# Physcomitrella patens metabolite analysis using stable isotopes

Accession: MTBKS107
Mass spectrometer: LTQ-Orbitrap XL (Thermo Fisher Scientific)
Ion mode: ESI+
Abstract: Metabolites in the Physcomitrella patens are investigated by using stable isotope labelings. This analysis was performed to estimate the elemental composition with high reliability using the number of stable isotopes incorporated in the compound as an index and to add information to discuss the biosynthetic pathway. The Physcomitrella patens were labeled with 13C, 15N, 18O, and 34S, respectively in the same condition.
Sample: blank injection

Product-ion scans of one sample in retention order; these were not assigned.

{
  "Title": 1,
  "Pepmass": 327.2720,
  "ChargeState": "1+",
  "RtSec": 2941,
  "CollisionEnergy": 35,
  "masses": [227.222, 249.256, 253.193, 271.313, 281.298, 291.296, 309.207],
  "heights": [42, 92, 39, 112, 45, 45, 999]
}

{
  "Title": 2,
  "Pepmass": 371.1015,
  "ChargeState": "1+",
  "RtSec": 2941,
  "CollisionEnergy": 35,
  "masses": [352.375, 353.235, 355.112],
  "heights": [34, 50, 999]
}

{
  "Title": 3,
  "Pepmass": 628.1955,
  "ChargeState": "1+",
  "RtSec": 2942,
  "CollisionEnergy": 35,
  "masses": [191.093, 207.132, 223.150, 355.072, 370.945, 444.943, 563.304, 565.241, 581.365, 582.326, 591.244, 592.604, 608.030, 609.253, 610.325, 611.173],
  "heights": [67, 209, 362, 240, 999, 334, 53, 30, 43, 43, 42, 498, 32, 146, 156, 39]
}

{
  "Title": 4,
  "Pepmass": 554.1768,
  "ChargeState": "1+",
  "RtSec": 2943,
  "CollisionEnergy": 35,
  "masses": [163.194, 187.053, 193.240, 269.316, 295.105, 335.286, 336.297, 371.101, 380.345, 392.153, 393.089, 393.841, 394.915, 403.469, 421.258, 427.289, 461.308, 465.348, 473.206, 477.238, 483.500, 491.409, 494.320, 495.364, 496.315, 505.179, 508.361, 509.135, 509.766, 518.188, 518.850, 519.466, 523.320, 533.536, 535.308, 536.219],
  "heights": [79, 81, 87, 87, 162, 203, 127, 414, 103, 76, 176, 71, 105, 92, 137, 104, 85, 280, 138, 84, 87, 698, 296, 108, 130, 212, 420, 269, 147, 203, 416, 188, 290, 121, 346, 999]
}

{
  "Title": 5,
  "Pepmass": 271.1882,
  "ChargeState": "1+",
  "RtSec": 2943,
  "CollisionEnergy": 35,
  "masses": [129.086, 149.155, 162.960, 173.202, 201.031, 211.095, 225.058, 227.286, 235.089, 250.275, 250.898, 253.172, 255.093, 269.199],
  "heights": [48, 35, 49, 64, 45, 92, 35, 57, 201, 129, 39, 999, 38, 40]
}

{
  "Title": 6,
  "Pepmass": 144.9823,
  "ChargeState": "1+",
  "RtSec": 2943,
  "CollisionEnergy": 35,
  "masses": [104.001],
  "heights": [999]
}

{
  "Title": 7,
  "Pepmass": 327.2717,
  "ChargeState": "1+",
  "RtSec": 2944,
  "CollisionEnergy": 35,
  "masses": [129.096, 213.194, 227.166, 249.189, 250.969, 271.283, 281.058, 291.266, 309.200],
  "heights": [37, 61, 73, 102, 33, 130, 64, 61, 999]
}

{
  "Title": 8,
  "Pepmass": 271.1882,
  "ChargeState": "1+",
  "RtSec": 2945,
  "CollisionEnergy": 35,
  "masses": [110.065, 113.051, 123.107, 133.131, 157.196, 169.127, 171.154, 174.130, 193.105, 195.184, 196.114, 199.938, 201.203, 210.940, 212.082, 213.157, 217.125, 225.145, 228.161, 229.180, 230.129, 234.142, 235.180, 250.182, 250.783, 252.013, 253.105, 254.250, 255.042, 259.240],
  "heights": [31, 41, 125, 41, 67, 89, 30, 56, 84, 54, 34, 38, 89, 42, 56, 97, 34, 162, 31, 66, 36, 190, 150, 48, 260, 384, 999, 173, 229, 40]
}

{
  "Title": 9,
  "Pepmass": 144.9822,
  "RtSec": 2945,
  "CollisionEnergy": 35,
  "masses": [103.898],
  "heights": [999]
}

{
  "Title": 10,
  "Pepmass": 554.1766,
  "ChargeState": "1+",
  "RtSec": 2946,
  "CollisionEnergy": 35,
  "masses": [245.134, 251.196, 281.014, 301.114, 322.184, 353.165, 355.086, 357.343, 371.106, 375.691, 379.364, 396.418, 430.908, 453.419, 454.304, 473.246, 474.019, 476.463, 489.921, 491.420, 493.354, 494.217, 495.340, 498.421, 505.211, 508.451, 509.174, 511.480, 516.917, 518.127, 518.949, 525.882, 527.517, 535.494, 536.399, 537.279],
  "heights": [98, 154, 63, 61, 75, 61, 115, 86, 999, 58, 64, 78, 60, 138, 100, 238, 60, 93, 167, 248, 119, 84, 79, 77, 268, 248, 68, 117, 63, 96, 243, 120, 110, 639, 752, 167]
}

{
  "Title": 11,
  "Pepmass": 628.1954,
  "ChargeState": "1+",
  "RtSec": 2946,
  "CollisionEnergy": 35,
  "masses": [207.056, 223.115, 253.255, 267.057, 272.180, 307.212, 319.273, 323.117, 354.933, 370.898, 373.760, 374.789, 414.797, 437.502, 444.876, 451.355, 455.139, 513.220, 523.019, 542.067, 547.447, 551.430, 554.164, 558.243, 564.671, 567.060, 569.677, 570.721, 579.331, 581.903, 591.591, 592.593, 593.344, 608.800, 609.816, 610.577],
  "heights": [123, 370, 44, 49, 43, 47, 56, 44, 515, 999, 61, 204, 47, 53, 446, 41, 65, 43, 66, 46, 133, 44, 60, 72, 149, 87, 49, 65, 77, 102, 210, 428, 70, 95, 319, 231]
}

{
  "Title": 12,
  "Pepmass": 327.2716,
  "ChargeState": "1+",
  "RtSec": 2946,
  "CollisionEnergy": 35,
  "masses": [129.108, 155.127, 213.066, 227.235, 249.141, 250.999, 271.341, 281.221, 309.210],
  "heights": [42, 31, 74, 65, 98, 39, 42, 56, 999]
}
